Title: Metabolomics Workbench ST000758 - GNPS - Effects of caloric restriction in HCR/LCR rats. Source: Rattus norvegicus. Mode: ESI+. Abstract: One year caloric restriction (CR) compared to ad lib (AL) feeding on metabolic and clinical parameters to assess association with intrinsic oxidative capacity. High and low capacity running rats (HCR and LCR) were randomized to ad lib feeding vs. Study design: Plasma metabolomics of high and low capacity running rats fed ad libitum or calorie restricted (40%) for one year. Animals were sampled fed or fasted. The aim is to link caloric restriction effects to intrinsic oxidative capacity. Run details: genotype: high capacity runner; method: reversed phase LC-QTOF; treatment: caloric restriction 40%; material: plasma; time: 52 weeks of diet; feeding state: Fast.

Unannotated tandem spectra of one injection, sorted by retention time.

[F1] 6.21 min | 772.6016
772.592 ... 999, 369.351 ... 788, 719.556 ... 133,
351.214 ... 101, 333.203 ... 77, 184.074 ... 65,
382.347 ... 54, 737.567 ... 44, 619.468 ... 37,
369.226 ... 30, 755.554 ... 30, 161.133 ... 29,
701.555 ... 29, 371.357 ... 26, 185.077 ... 23,
175.148 ... 23, 370.350 ... 22, 257.226 ... 21,
147.119 ... 21, 235.166 ... 20, 755.590 ... 19,
754.538 ... 17

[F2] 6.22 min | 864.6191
806.569 ... 999, 846.632 ... 212, 184.074 ... 202,
526.340 ... 64, 832.582 ... 56, 369.353 ... 42,
478.319 ... 40, 846.658 ... 32, 806.652 ... 27,
787.582 ... 27, 478.334 ... 21, 846.685 ... 21,
804.571 ... 21

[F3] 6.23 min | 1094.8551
1094.856 ... 999, 782.566 ... 234, 758.550 ... 74,
736.550 ... 56, 717.590 ... 46, 736.575 ... 40,
184.075 ... 37, 783.569 ... 32, 879.551 ... 23

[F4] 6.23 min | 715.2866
383.330 ... 999, 184.078 ... 890, 369.346 ... 541,
369.366 ... 280, 175.152 ... 97, 119.084 ... 80

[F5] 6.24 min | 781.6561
722.479 ... 999, 598.486 ... 732, 184.074 ... 710,
758.570 ... 433, 721.477 ... 195, 576.505 ... 190,
597.484 ... 148, 146.983 ... 99, 621.485 ... 98,
579.531 ... 83, 759.582 ... 82, 745.481 ... 80,
764.547 ... 68, 760.575 ... 54, 575.505 ... 43

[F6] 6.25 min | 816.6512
758.568 ... 999, 184.074 ... 135

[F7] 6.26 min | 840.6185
782.568 ... 999, 840.615 ... 343, 184.073 ... 123,
822.639 ... 41

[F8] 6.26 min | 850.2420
850.250 ... 999, 355.072 ... 358, 371.103 ... 315,
445.120 ... 178, 815.216 ... 135, 429.091 ... 132,
341.016 ... 86, 281.055 ... 58, 503.113 ... 52,
297.080 ... 49, 267.000 ... 37, 415.040 ... 32,
223.064 ... 32, 519.145 ... 25, 577.135 ... 20,
389.106 ... 20, 184.071 ... 19, 593.161 ... 19,
832.616 ... 17, 577.116 ... 17, 802.542 ... 15,
832.576 ... 14

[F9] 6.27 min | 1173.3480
782.566 ... 999, 1173.334 ... 681, 758.565 ... 441,
783.575 ... 297, 780.547 ... 231, 805.559 ... 216,
759.565 ... 199, 781.563 ... 158, 804.554 ... 155,
806.558 ... 145, 184.073 ... 141, 759.595 ... 104,
784.581 ... 88, 795.562 ... 57, 796.585 ... 53,
745.484 ... 43, 830.559 ... 39, 721.465 ... 29,
828.562 ... 23, 808.589 ... 22, 807.572 ... 22

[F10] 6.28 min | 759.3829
184.073 ... 999, 185.076 ... 386, 757.133 ... 198,
125.000 ... 81, 184.962 ... 57, 497.341 ... 39,
86.098 ... 34, 496.338 ... 32, 576.502 ... 26

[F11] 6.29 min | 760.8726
184.073 ... 999, 185.076 ... 541, 186.078 ... 270,
758.130 ... 119, 125.000 ... 60, 86.098 ... 28

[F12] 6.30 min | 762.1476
184.073 ... 999, 185.076 ... 382, 186.077 ... 283,
758.564 ... 178, 759.574 ... 93, 748.586 ... 92,
187.079 ... 47, 125.000 ... 40, 759.142 ... 32

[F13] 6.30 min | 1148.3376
758.566 ... 999, 780.548 ... 968, 1148.336 ... 803,
759.572 ... 144, 781.551 ... 87, 184.074 ... 85,
721.470 ... 53, 597.483 ... 33, 782.566 ... 31,
784.579 ... 30, 783.564 ... 24, 720.564 ... 21

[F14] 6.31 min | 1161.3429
1161.336 ... 999, 782.568 ... 834, 758.568 ... 770,
759.568 ... 303, 781.556 ... 263, 780.546 ... 261,
783.565 ... 186, 804.546 ... 134, 805.553 ... 127,
184.073 ... 108, 806.556 ... 90, 760.579 ... 80,
784.575 ... 75, 722.486 ... 29, 721.496 ... 27,
761.574 ... 25, 778.050 ... 24, 1152.854 ... 23,
809.578 ... 20

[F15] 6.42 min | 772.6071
369.351 ... 999, 184.073 ... 259, 719.556 ... 177,
737.567 ... 145, 370.354 ... 145, 351.214 ... 86,
333.208 ... 86, 755.579 ... 85, 371.359 ... 79,
701.548 ... 78, 369.229 ... 62, 583.548 ... 55,
581.537 ... 41, 315.193 ... 36, 147.116 ... 25,
387.235 ... 23, 367.341 ... 22, 759.570 ... 21,
243.211 ... 20, 161.131 ... 20

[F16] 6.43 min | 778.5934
579.531 ... 999, 369.352 ... 424, 743.564 ... 144,
725.548 ... 74, 743.630 ... 66, 707.529 ... 57,
589.484 ... 47, 184.074 ... 46, 720.555 ... 44,
367.344 ... 41, 357.207 ... 35, 776.056 ... 33,
503.328 ... 31, 491.349 ... 31, 410.216 ... 31,
502.333 ... 30, 391.283 ... 27, 478.325 ... 27,
370.357 ... 26, 374.198 ... 25, 487.333 ... 24,
650.432 ... 24

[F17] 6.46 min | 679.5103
679.502 ... 999, 623.317 ... 109, 417.157 ... 74,
59.063 ... 69, 644.530 ... 44, 315.134 ... 25,
369.346 ... 23, 371.205 ... 19, 567.253 ... 16,
342.310 ... 16, 619.439 ... 14, 370.355 ... 14,
361.089 ... 13, 361.107 ... 12, 644.463 ... 10,
341.315 ... 9, 662.494 ... 7, 135.119 ... 7,
283.258 ... 6, 383.335 ... 6, 383.320 ... 5

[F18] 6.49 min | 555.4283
369.350 ... 999, 538.424 ... 320, 537.499 ... 276,
372.105 ... 225, 170.082 ... 132, 538.391 ... 119,
520.444 ... 111, 370.362 ... 109, 383.327 ... 106,
356.073 ... 102, 371.099 ... 78, 520.509 ... 74,
273.259 ... 67, 374.938 ... 63, 133.104 ... 59,
147.120 ... 59, 537.453 ... 56, 170.089 ... 53,
152.067 ... 50, 161.134 ... 45, 177.110 ... 43,
135.117 ... 38

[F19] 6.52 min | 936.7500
936.746 ... 999, 883.701 ... 265, 589.484 ... 177,
627.463 ... 98, 901.714 ... 80, 865.689 ... 79,
801.625 ... 76, 783.609 ... 64, 759.573 ... 53,
816.503 ... 50, 545.380 ... 50, 277.217 ... 43,
661.507 ... 42, 467.374 ... 38, 529.390 ... 37,
767.612 ... 35, 507.400 ... 32, 653.452 ... 30,
505.355 ... 26, 405.263 ... 25, 761.577 ... 23,
759.595 ... 23

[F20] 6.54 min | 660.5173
369.352 ... 999, 660.512 ... 946, 625.529 ... 139,
625.477 ... 102, 582.451 ... 93, 547.416 ... 75,
161.132 ... 58, 257.138 ... 55, 368.167 ... 49,
370.352 ... 45, 273.258 ... 42, 611.172 ... 42,
565.435 ... 41, 239.080 ... 33, 642.482 ... 33,
257.245 ... 21

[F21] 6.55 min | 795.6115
579.533 ... 999, 778.556 ... 181, 736.492 ... 51,
612.505 ... 44, 184.074 ... 32, 370.354 ... 25,
784.573 ... 24, 59.064 ... 22, 369.352 ... 22

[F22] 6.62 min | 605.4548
369.351 ... 999, 370.355 ... 915, 570.457 ... 145,
575.307 ... 130, 588.470 ... 53, 147.114 ... 47,
219.117 ... 41, 313.291 ... 33, 161.132 ... 33,
135.118 ... 32, 603.364 ... 31, 117.013 ... 29,
243.210 ... 29, 472.431 ... 27, 287.276 ... 24,
215.188 ... 23

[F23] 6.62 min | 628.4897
369.351 ... 999, 628.495 ... 356, 593.456 ... 113,
371.358 ... 78, 161.133 ... 36, 225.109 ... 36,
147.118 ... 35, 370.348 ... 34, 243.211 ... 34,
611.495 ... 32, 259.256 ... 32, 215.182 ... 30,
610.485 ... 27, 592.490 ... 27, 135.118 ... 23

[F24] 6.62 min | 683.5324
683.526 ... 999, 369.352 ... 396, 383.330 ... 192,
315.195 ... 118, 367.336 ... 74, 665.543 ... 55,
370.349 ... 46, 175.152 ... 34, 161.135 ... 27,
215.174 ... 25, 175.112 ... 23, 623.473 ... 21,
241.187 ... 20, 383.301 ... 17, 625.506 ... 11,
370.357 ... 8

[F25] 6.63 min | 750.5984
750.596 ... 999, 184.073 ... 157, 369.350 ... 113,
715.534 ... 21, 733.540 ... 20, 383.334 ... 16,
367.338 ... 16, 347.182 ... 14, 382.221 ... 11,
748.164 ... 10, 365.195 ... 10, 697.516 ... 9,
601.529 ... 9, 453.318 ... 8, 732.555 ... 7,
329.171 ... 6, 370.356 ... 5, 364.215 ... 5,
512.359 ... 5, 732.579 ... 5

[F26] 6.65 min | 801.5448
370.353 ... 999, 184.074 ... 828, 369.353 ... 792,
219.173 ... 786, 672.393 ... 678, 311.200 ... 522,
398.385 ... 470, 741.575 ... 449, 255.137 ... 389,
784.588 ... 386, 616.341 ... 381, 728.479 ... 372,
397.386 ... 320, 743.558 ... 250, 766.565 ... 220,
784.565 ... 193, 185.078 ... 164, 783.585 ... 161,
741.599 ... 156, 383.366 ... 146, 743.581 ... 141,
783.674 ... 129

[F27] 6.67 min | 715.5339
368.338 ... 999, 367.333 ... 649, 369.352 ... 360,
383.329 ... 285, 680.562 ... 155, 370.357 ... 146,
662.555 ... 101, 655.421 ... 91, 697.590 ... 72,
384.333 ... 59, 644.544 ... 55, 347.184 ... 55,
385.339 ... 54, 386.343 ... 50, 697.513 ... 48,
673.435 ... 47, 595.416 ... 42, 562.465 ... 29,
147.116 ... 27, 661.552 ... 23, 145.100 ... 23,
296.227 ... 22

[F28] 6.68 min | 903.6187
903.620 ... 999, 219.174 ... 580, 524.275 ... 428,
843.578 ... 415, 631.326 ... 383, 575.262 ... 185,
687.388 ... 170, 859.597 ... 146, 519.200 ... 122,
743.450 ... 121, 686.379 ... 107, 468.214 ... 95,
742.440 ... 88, 217.158 ... 81, 830.538 ... 80,
817.543 ... 74, 630.318 ... 74, 861.585 ... 68,
592.263 ... 66, 163.112 ... 54, 816.537 ... 53,
842.586 ... 51

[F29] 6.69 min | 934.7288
934.727 ... 999, 899.694 ... 288, 643.451 ... 227,
881.687 ... 205, 605.476 ... 204, 775.568 ... 145,
589.480 ... 144, 293.211 ... 63, 916.702 ... 34,
277.217 ... 29, 757.567 ... 23, 505.347 ... 21,
369.351 ... 21, 519.335 ... 20, 467.368 ... 20,
783.603 ... 20, 637.465 ... 19, 781.595 ... 18,
863.681 ... 17, 799.580 ... 17, 561.384 ... 15,
545.376 ... 15

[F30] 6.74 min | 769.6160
760.583 ... 999, 761.587 ... 863, 184.074 ... 315,
370.355 ... 67, 369.352 ... 55, 762.586 ... 33,
185.077 ... 28

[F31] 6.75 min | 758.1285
184.073 ... 999, 370.356 ... 312, 369.351 ... 225,
704.570 ... 76, 371.359 ... 39, 686.554 ... 36,
739.605 ... 36, 722.577 ... 28, 336.229 ... 22,
318.212 ... 21

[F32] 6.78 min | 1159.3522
1159.346 ... 999, 761.588 ... 105, 762.589 ... 73,
760.577 ... 45, 760.610 ... 26, 779.557 ... 22,
763.595 ... 16, 782.561 ... 16, 184.073 ... 15,
577.509 ... 9, 1080.773 ... 7, 780.073 ... 7,
769.572 ... 7, 1031.719 ... 5, 798.553 ... 5

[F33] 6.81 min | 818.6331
760.582 ... 999, 818.622 ... 371, 184.074 ... 135

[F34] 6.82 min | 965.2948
965.292 ... 999, 834.607 ... 97, 912.683 ... 70,
184.073 ... 52, 59.062 ... 41, 760.591 ... 37,
930.681 ... 28, 832.569 ... 22, 630.473 ... 20,
761.583 ... 20, 948.672 ... 19, 911.733 ... 19,
369.364 ... 18, 929.712 ... 14, 898.648 ... 14,
839.606 ... 13, 219.174 ... 12, 661.503 ... 12,
580.203 ... 11, 834.586 ... 11, 506.363 ... 10,
787.607 ... 9

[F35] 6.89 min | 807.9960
787.602 ... 999, 786.599 ... 891, 184.073 ... 434,
788.603 ... 258, 185.077 ... 43

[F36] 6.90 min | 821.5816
810.600 ... 999, 184.073 ... 514, 812.604 ... 355,
811.606 ... 295, 787.603 ... 230, 813.604 ... 201,
788.608 ... 138, 814.606 ... 138, 786.605 ... 113,
649.511 ... 111, 773.513 ... 103, 809.591 ... 97,
185.078 ... 84, 808.578 ... 59, 506.359 ... 43,
734.563 ... 33, 526.340 ... 32, 580.546 ... 32,
817.570 ... 32, 369.353 ... 29, 818.073 ... 29,
789.580 ... 28

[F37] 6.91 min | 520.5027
520.506 ... 999, 264.268 ... 733, 490.490 ... 146,
282.281 ... 106, 252.268 ... 95, 502.509 ... 67,
502.486 ... 40, 264.293 ... 38, 416.039 ... 37,
503.310 ... 27, 430.383 ... 25, 89.061 ... 23

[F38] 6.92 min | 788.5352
184.074 ... 999, 185.077 ... 493, 186.078 ... 213,
786.072 ... 139, 125.000 ... 37, 786.594 ... 30

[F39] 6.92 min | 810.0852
184.074 ... 999, 807.991 ... 42, 786.598 ... 33,
808.582 ... 31, 125.000 ... 28, 787.601 ... 26,
810.090 ... 21

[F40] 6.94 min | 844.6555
786.598 ... 999, 844.649 ... 205, 184.073 ... 107

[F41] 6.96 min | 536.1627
536.164 ... 999, 281.052 ... 674, 503.105 ... 338,
519.136 ... 310, 415.034 ... 183, 299.061 ... 164,
326.964 ... 162, 341.016 ... 114, 147.064 ... 96,
149.044 ... 82, 221.082 ... 73, 265.018 ... 44,
344.976 ... 42, 207.036 ... 37, 506.386 ... 36,
324.987 ... 25, 297.081 ... 23, 73.050 ... 21,
223.062 ... 20, 399.007 ... 18, 161.128 ... 17,
209.008 ... 16

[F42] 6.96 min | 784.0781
184.073 ... 999, 369.352 ... 414, 749.537 ... 129,
762.588 ... 120, 381.191 ... 108, 764.623 ... 95,
397.384 ... 87, 383.367 ... 57, 370.352 ... 56,
760.565 ... 55, 147.114 ... 42, 259.249 ... 41,
398.387 ... 36, 396.389 ... 36, 578.514 ... 35,
748.600 ... 30, 398.232 ... 29, 185.080 ... 27,
221.222 ... 27, 243.216 ... 23, 382.363 ... 21,
763.595 ... 20

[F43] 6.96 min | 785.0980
184.073 ... 999, 369.352 ... 854, 370.357 ... 195,
785.093 ... 176, 397.383 ... 148, 782.576 ... 128,
761.583 ... 110, 381.196 ... 100, 749.582 ... 94,
368.331 ... 88, 383.361 ... 78, 383.372 ... 78,
185.074 ... 78, 124.999 ... 51, 783.585 ... 48,
782.124 ... 48, 749.493 ... 47, 748.594 ... 47,
135.116 ... 40, 371.350 ... 33, 203.175 ... 33,
760.560 ... 31

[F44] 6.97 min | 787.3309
184.073 ... 999, 185.076 ... 347, 785.069 ... 142,
125.000 ... 59, 525.372 ... 28, 86.098 ... 25

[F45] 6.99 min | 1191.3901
786.598 ... 999, 810.600 ... 469, 1191.386 ... 438,
787.604 ... 318, 808.583 ... 191, 809.584 ... 140,
788.601 ... 72, 184.074 ... 70, 811.613 ... 70,
750.505 ... 39, 775.608 ... 37, 776.610 ... 23,
774.596 ... 23

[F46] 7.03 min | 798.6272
369.352 ... 999, 184.073 ... 721, 391.284 ... 292,
703.563 ... 118, 685.553 ... 116, 185.077 ... 110,
335.222 ... 87, 787.599 ... 84, 786.597 ... 80,
317.211 ... 66, 397.383 ... 63, 603.477 ... 50,
788.597 ... 48, 149.023 ... 45, 745.579 ... 39,
763.590 ... 37, 796.103 ... 28, 161.133 ... 27,
525.428 ... 27, 721.575 ... 27, 780.638 ... 26,
299.202 ... 24

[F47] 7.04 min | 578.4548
578.456 ... 999, 369.350 ... 318, 210.110 ... 165,
561.453 ... 158, 537.406 ... 41, 161.132 ... 34,
273.255 ... 33, 147.115 ... 29, 309.184 ... 25,
175.148 ... 23, 233.224 ... 21, 370.350 ... 20,
163.149 ... 19, 561.556 ... 16, 543.450 ... 16,
135.115 ... 15, 537.431 ... 13, 217.196 ... 13,
209.132 ... 12, 417.328 ... 10, 205.196 ... 10,
121.064 ... 9

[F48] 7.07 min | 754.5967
369.351 ... 999, 754.593 ... 520, 719.557 ... 315,
737.566 ... 87, 351.216 ... 86, 333.205 ... 84,
701.547 ... 62, 370.354 ... 44, 315.194 ... 35,
161.132 ... 32, 369.225 ... 32, 371.357 ... 26,
683.536 ... 26, 147.117 ... 26, 243.211 ... 22

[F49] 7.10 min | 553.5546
535.526 ... 999, 265.272 ... 382, 264.268 ... 365,
517.516 ... 99, 283.281 ... 50, 282.279 ... 47,
252.268 ... 31, 253.272 ... 30, 505.519 ... 29

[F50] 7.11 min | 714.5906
367.336 ... 999, 369.350 ... 264, 679.559 ... 159,
661.551 ... 75, 368.339 ... 61, 551.505 ... 54,
371.353 ... 41, 696.586 ... 40, 370.356 ... 36,
697.566 ... 35, 643.550 ... 31, 383.330 ... 29,
441.319 ... 27

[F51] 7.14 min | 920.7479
867.705 ... 999, 920.747 ... 905, 534.524 ... 275,
767.614 ... 274, 885.713 ... 236, 902.868 ... 204,
753.600 ... 199, 849.688 ... 195, 785.629 ... 174,
611.461 ... 151, 902.736 ... 116, 552.538 ... 94,
860.567 ... 75, 629.475 ... 62, 264.269 ... 60,
743.581 ... 52, 369.351 ... 52, 727.601 ... 50,
589.481 ... 47, 529.396 ... 39, 593.446 ... 31,
573.491 ... 27

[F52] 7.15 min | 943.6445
535.526 ... 999, 943.655 ... 757, 534.524 ... 730,
553.541 ... 567, 219.175 ... 466, 552.535 ... 387,
524.273 ... 313, 890.693 ... 200, 631.328 ... 198,
908.698 ... 137, 264.268 ... 115, 687.384 ... 110,
468.211 ... 94, 686.377 ... 89, 630.319 ... 87,
575.264 ... 85, 519.205 ... 79, 517.516 ... 67,
742.438 ... 66, 217.158 ... 62, 759.462 ... 56,
265.271 ... 49

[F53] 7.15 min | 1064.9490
534.523 ... 999, 552.532 ... 745, 535.526 ... 485,
553.538 ... 418, 536.528 ... 293, 554.542 ... 240,
1064.955 ... 144, 264.269 ... 95, 516.502 ... 46,
789.548 ... 43, 265.272 ... 42, 369.346 ... 41,
517.520 ... 39, 789.060 ... 20

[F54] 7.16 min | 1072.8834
574.515 ... 999, 369.352 ... 367, 527.448 ... 74,
511.416 ... 73, 521.405 ... 57, 502.427 ... 47,
762.605 ... 46, 534.525 ... 36, 528.429 ... 33,
520.428 ... 26, 797.134 ... 24, 814.587 ... 22

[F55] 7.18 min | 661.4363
661.436 ... 999, 605.378 ... 165, 549.318 ... 131,
493.243 ... 83, 369.347 ... 40, 383.334 ... 37,
117.035 ... 7

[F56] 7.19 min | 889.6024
799.510 ... 999, 889.602 ... 781, 219.174 ... 494,
743.448 ... 212, 686.380 ... 203, 742.440 ... 150,
524.272 ... 128, 581.340 ... 92, 362.167 ... 90,
564.345 ... 70, 363.179 ... 66, 163.111 ... 59,
580.338 ... 43, 687.375 ... 37, 307.116 ... 34,
346.179 ... 30, 798.512 ... 29, 525.288 ... 28,
782.515 ... 27, 234.162 ... 26, 788.607 ... 22,
798.500 ... 21

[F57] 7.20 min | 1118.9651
534.522 ... 999, 552.533 ... 531, 1118.960 ... 278,
574.517 ... 152, 264.268 ... 71, 567.439 ... 62,
516.514 ... 57, 369.349 ... 24

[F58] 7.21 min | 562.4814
517.459 ... 999, 527.442 ... 537, 562.483 ... 365,
195.123 ... 235, 201.092 ... 121, 369.348 ... 90,
545.449 ... 78, 377.324 ... 59, 471.404 ... 56,
363.311 ... 43, 133.086 ... 40, 89.062 ... 39,
159.079 ... 39, 482.405 ... 28, 534.463 ... 21

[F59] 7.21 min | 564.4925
547.471 ... 999, 564.496 ... 244, 529.456 ... 214,
277.177 ... 175, 519.465 ... 164, 221.116 ... 127,
249.185 ... 101, 546.488 ... 75, 491.408 ... 46,
518.468 ... 40, 195.121 ... 39, 175.117 ... 38,
529.478 ... 33, 237.116 ... 27, 519.448 ... 24,
473.392 ... 23, 219.139 ... 21, 213.163 ... 21,
370.350 ... 21

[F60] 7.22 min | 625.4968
625.490 ... 999, 534.512 ... 128, 370.350 ... 100,
59.063 ... 81, 369.340 ... 35, 274.259 ... 31,
264.260 ... 30, 74.099 ... 11
